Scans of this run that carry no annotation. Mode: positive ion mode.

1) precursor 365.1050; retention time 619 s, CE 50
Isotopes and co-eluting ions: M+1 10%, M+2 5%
| m/z | Relative |
| ----- | ----- |
| 365.1043 | 1000 |
| 278.8597 | 483 |
| 197.8516 | 435 |
| 92.8969 | 427 |

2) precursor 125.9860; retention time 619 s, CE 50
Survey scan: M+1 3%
| m/z | Relative |
| ----- | ----- |
| 108.0444 | 1000 |
| 84.9595 | 442 |
| 64.9420 | 432 |
| 63.0492 | 416 |
| 57.0204 | 370 |

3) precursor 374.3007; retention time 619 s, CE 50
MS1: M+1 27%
| m/z | Relative |
| ----- | ----- |
| 271.4875 | 1000 |
| 193.0075 | 936 |

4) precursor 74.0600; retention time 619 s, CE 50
| m/z | Relative |
| ----- | ----- |
| 74.0600 | 64 |
| 46.0651 | 1000 |

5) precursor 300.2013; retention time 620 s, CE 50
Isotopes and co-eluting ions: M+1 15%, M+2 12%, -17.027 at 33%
| m/z | Relative |
| ----- | ----- |
| 172.8933 | 898 |
| 151.8196 | 1000 |
| 94.0006 | 995 |

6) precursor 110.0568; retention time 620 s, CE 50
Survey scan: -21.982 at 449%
| m/z | Relative |
| ----- | ----- |
| 110.0599 | 800 |
| 91.5850 | 227 |
| 76.2719 | 236 |
| 73.7682 | 250 |
| 63.0481 | 1000 |
| 40.4990 | 220 |

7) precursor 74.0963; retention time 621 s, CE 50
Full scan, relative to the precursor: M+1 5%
| m/z | Relative |
| ----- | ----- |
| 74.0964 | 1000 |
| 46.0650 | 108 |

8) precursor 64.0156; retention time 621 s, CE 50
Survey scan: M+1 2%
| m/z | Relative |
| ----- | ----- |
| 64.0163 | 900 |
| 52.8792 | 1000 |
| 40.6989 | 822 |

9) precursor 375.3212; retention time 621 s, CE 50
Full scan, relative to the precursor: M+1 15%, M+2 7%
| m/z | Relative |
| ----- | ----- |
| 299.7860 | 987 |
| 152.9418 | 886 |
| 152.5647 | 1000 |
| 134.6622 | 953 |
| 130.8439 | 813 |

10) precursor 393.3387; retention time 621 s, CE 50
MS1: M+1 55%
| m/z | Relative |
| ----- | ----- |
| 322.2531 | 1000 |
| 251.1681 | 261 |
| 219.5343 | 188 |
| 79.4686 | 209 |

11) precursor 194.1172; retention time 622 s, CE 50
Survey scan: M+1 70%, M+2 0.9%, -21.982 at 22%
| m/z | Relative |
| ----- | ----- |
| 194.1177 | 493 |
| 135.0442 | 1000 |
| 107.0491 | 260 |
| 58.0652 | 267 |

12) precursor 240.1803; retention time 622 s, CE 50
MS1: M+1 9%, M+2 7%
| m/z | Relative |
| ----- | ----- |
| 104.6221 | 773 |
| 92.9528 | 799 |
| 69.7386 | 782 |
| 64.3590 | 1000 |
| 59.3557 | 947 |
| 58.6325 | 880 |
| 56.3414 | 819 |
| 50.9222 | 751 |

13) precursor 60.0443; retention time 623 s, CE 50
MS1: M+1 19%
| m/z | Relative |
| ----- | ----- |
| 60.0443 | 1000 |
| 43.0178 | 340 |
| 42.0338 | 26 |

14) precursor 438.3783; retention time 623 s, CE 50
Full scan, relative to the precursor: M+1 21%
| m/z | Relative |
| ----- | ----- |
| 406.0863 | 865 |
| 167.8827 | 766 |
| 102.0057 | 720 |
| 89.0597 | 1000 |

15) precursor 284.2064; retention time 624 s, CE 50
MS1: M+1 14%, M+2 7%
| m/z | Relative |
| ----- | ----- |
| 79.8613 | 993 |
| 66.4936 | 1000 |

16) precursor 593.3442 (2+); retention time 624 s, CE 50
| m/z | Relative |
| ----- | ----- |
| 889.4731 | 1000 |
| 879.8993 | 857 |

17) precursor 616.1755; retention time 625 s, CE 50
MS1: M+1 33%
| m/z | Relative |
| ----- | ----- |
| 616.1762 | 1000 |
| 607.8663 | 73 |
| 557.1629 | 698 |
| 538.0718 | 66 |
| 498.1494 | 696 |
| 497.1411 | 410 |
| 492.8090 | 70 |
| 483.1265 | 133 |
| 302.9045 | 70 |
| 301.9208 | 63 |
| 201.9811 | 71 |
| 94.0151 | 69 |

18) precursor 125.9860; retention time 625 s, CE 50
| m/z | Relative |
| ----- | ----- |
| 108.0448 | 1000 |
| 87.9662 | 305 |
| 84.9599 | 391 |
| 80.0497 | 417 |

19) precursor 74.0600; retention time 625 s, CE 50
| m/z | Relative |
| ----- | ----- |
| 46.0650 | 1000 |

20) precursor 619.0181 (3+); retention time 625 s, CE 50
| m/z | Relative |
| ----- | ----- |
| 1181.1289 | 1000 |
| 985.7064 | 820 |
| 620.5688 | 829 |
| 414.5939 | 842 |
| 346.7846 | 885 |
| 276.9804 | 801 |

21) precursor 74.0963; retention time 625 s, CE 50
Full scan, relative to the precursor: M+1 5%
| m/z | Relative |
| ----- | ----- |
| 74.0964 | 1000 |
| 46.0651 | 114 |

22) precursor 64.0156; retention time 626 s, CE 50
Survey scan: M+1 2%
| m/z | Relative |
| ----- | ----- |
| 61.8205 | 801 |
| 57.6778 | 1000 |

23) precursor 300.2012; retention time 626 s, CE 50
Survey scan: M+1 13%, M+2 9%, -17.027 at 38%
| m/z | Relative |
| ----- | ----- |
| 289.5842 | 1000 |
| 160.4746 | 872 |
| 86.5150 | 866 |
| 57.0545 | 852 |

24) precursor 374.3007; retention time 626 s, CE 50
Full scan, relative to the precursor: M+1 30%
| m/z | Relative |
| ----- | ----- |
| 127.8682 | 1000 |
| 77.7294 | 906 |
| 65.1462 | 873 |

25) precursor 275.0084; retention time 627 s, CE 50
| m/z | Relative |
| ----- | ----- |
| 213.8523 | 1000 |
| 210.0667 | 879 |
| 115.9004 | 744 |
| 76.1035 | 792 |

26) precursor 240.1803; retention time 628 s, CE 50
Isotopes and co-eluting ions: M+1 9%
| m/z | Relative |
| ----- | ----- |
| 235.2274 | 930 |
| 229.0012 | 928 |
| 91.7618 | 936 |
| 84.3765 | 959 |
| 67.7334 | 1000 |
| 52.6636 | 961 |

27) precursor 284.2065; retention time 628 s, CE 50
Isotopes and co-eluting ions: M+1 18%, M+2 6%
| m/z | Relative |
| ----- | ----- |
| 212.0480 | 1000 |
| 62.1952 | 982 |

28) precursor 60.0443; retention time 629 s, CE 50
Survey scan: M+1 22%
| m/z | Relative |
| ----- | ----- |
| 60.0443 | 1000 |
| 44.8635 | 11 |
| 43.0178 | 372 |
| 42.0337 | 23 |

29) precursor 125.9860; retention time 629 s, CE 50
| m/z | Relative |
| ----- | ----- |
| 108.0445 | 1000 |
| 105.0768 | 338 |
| 102.0627 | 405 |
| 91.9965 | 354 |

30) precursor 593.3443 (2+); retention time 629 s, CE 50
| m/z | Relative |
| ----- | ----- |
| 697.6743 | 854 |
| 633.8857 | 828 |
| 582.9456 | 1000 |
| 580.6898 | 927 |
| 361.0529 | 950 |
| 129.1036 | 932 |

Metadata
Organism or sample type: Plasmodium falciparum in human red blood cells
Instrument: Thermo Orbitrap Exploris 240
Strain: PfD7-GFP
Time: 8 h
Dose: 41 µM
Health: infected
Material: red blood cells
This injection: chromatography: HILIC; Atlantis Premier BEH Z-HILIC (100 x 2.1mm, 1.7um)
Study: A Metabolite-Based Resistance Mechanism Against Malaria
